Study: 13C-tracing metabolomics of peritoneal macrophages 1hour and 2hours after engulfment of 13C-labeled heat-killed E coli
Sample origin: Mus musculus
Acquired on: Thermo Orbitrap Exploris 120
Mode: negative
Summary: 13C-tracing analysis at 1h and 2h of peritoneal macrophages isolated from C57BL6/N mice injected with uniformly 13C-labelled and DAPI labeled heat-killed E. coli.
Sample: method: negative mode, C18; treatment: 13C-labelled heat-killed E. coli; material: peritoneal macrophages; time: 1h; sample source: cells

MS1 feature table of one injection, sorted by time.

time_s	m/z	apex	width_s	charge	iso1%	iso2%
178	389.292	2.6e5	6	-	-	-
178	783.501	1.8e5	12	-	-	-
178	127.341	1.5e5	7	-	-	-
178	699.980	1.3e5	7	2	123	-
179	737.494	1.2e5	8	-	-	-
179	389.284	1.2e5	4	-	-	-
179	674.470	8.2e4	3	-	-	-
179	367.246	2.8e5	8	-	-	-
179	889.581	2.7e5	7	-	-	-
179	394.300	2.2e5	14	-	-	-
179	443.294	1.1e5	3	-	-	-
179	396.296	9.8e4	6	-	-	-
179	121.030	1.5e5	6	-	-	-
179	134.891	1.1e5	3	-	-	-
179	168.989	1.0e5	4	-	-	-
179	149.995	1.4e5	20	-	-	-
179	242.176	1.0e5	2	-	-	-
179	341.168	9.8e4	2	-	-	-
180	509.330	1.9e5	57	-	-	-
180	790.540	8.7e4	4	-	-	-
180	681.543	1.4e5	4	-	-	-
180	115.004	9.1e4	4	-	-	-
180	845.631	1.2e5	11	-	-	-
181	660.381	1.4e5	26	-	-	-
181	575.248	1.3e5	12	-	-	-
181	457.275	1.3e5	13	-	-	-
181	160.868	1.2e5	8	-	-	-
181	739.514	1.2e5	5	-	-	-
181	699.517	1.2e5	1	-	-	-
181	97.328	1.1e5	2	-	-	-
181	501.248	8.3e4	4	-	-	-
181	601.355	4.1e5	40	-	-	-
181	899.601	3.7e5	5	1	63	-
181	561.438	3.3e5	4	1	38	-
181	574.478	3.3e5	7	1	38	-
181	732.439	2.2e5	9	-	-	-
181	127.341	1.6e5	2	-	-	-
181	365.290	1.4e5	5	-	-	-
181	831.568	1.4e5	10	-	-	-
181	248.582	1.3e5	6	-	-	-
181	764.523	9.6e4	3	-	-	-
181	313.165	9.3e4	5	-	-	-
181	383.257	8.3e4	3	-	-	-
181	127.841	8.1e4	46	-	-	-
181	369.268	6.1e5	8	-	-	-
181	517.278	4.4e5	9	-	-	-
181	469.309	4.2e5	2	-	-	-
181	573.485	3.9e5	8	-	-	-
181	365.284	2.5e5	2	-	-	-
181	479.118	1.8e5	13	-	-	-
181	471.306	1.4e5	2	-	-	-
181	402.141	1.3e5	8	-	-	-
181	348.093	9.2e4	6	-	-	-
181	546.240	8.7e4	2	-	-	-
181	835.533	8.3e4	2	-	-	-
181	345.174	8.0e4	2	-	-	-
181	137.892	8.2e5	24	-	-	-
181	65.059	4.9e5	2	-	-	-
181	495.318	3.2e5	3	-	-	-
181	301.239	2.3e5	2	-	-	-
181	509.342	2.2e5	2	-	-	-
181	789.592	1.4e5	1	-	-	-
181	446.171	1.1e5	6	-	-	-
181	663.506	1.1e5	2	-	-	-
181	147.019	1.1e5	2	-	-	-
181	827.581	8.5e4	1	-	-	-
181	538.377	8.1e4	3	-	-	-
182	417.341	6.9e5	4	1	33	-
182	729.626	6.6e5	3	1	62	-
182	313.192	3.2e5	3	-	-	-
182	792.554	2.4e5	6	-	-	-
182	65.170	1.5e5	2	-	-	-
182	596.348	1.9e5	14	-	-	-
182	341.044	1.6e5	15	-	-	-
182	745.559	1.4e5	13	-	-	-
182	112.999	1.3e5	23	-	-	-
182	315.189	1.2e5	2	-	-	-
182	897.814	8.5e4	2	-	-	-
182	289.070	1.9e5	29	-	-	-
182	762.508	1.5e5	8	-	-	-
182	160.038	1.3e5	6	-	-	-
182	592.336	1.0e5	4	-	-	-
182	823.563	8.7e4	2	-	-	-
182	496.321	8.7e4	1	-	-	-
182	529.297	9.9e4	6	-	-	-
182	365.231	8.3e4	2	-	-	-
183	155.866	7.3e5	21	-	-	-
183	647.306	3.9e5	25	-	-	-
183	830.566	2.6e5	15	-	-	-
183	547.235	1.2e5	14	-	-	-
183	870.579	1.1e5	12	-	-	-
183	327.180	1.0e5	2	-	-	-
183	275.049	9.4e4	13	-	-	-
183	392.317	8.9e4	9	-	-	-
183	180.034	1.2e5	11	-	-	-
183	445.256	1.0e5	8	-	-	-
183	411.234	9.8e4	2	-	-	-
183	583.398	8.4e4	5	-	-	-
183	712.987	1.1e5	1	-	-	-
183	293.175	8.9e4	6	-	-	-
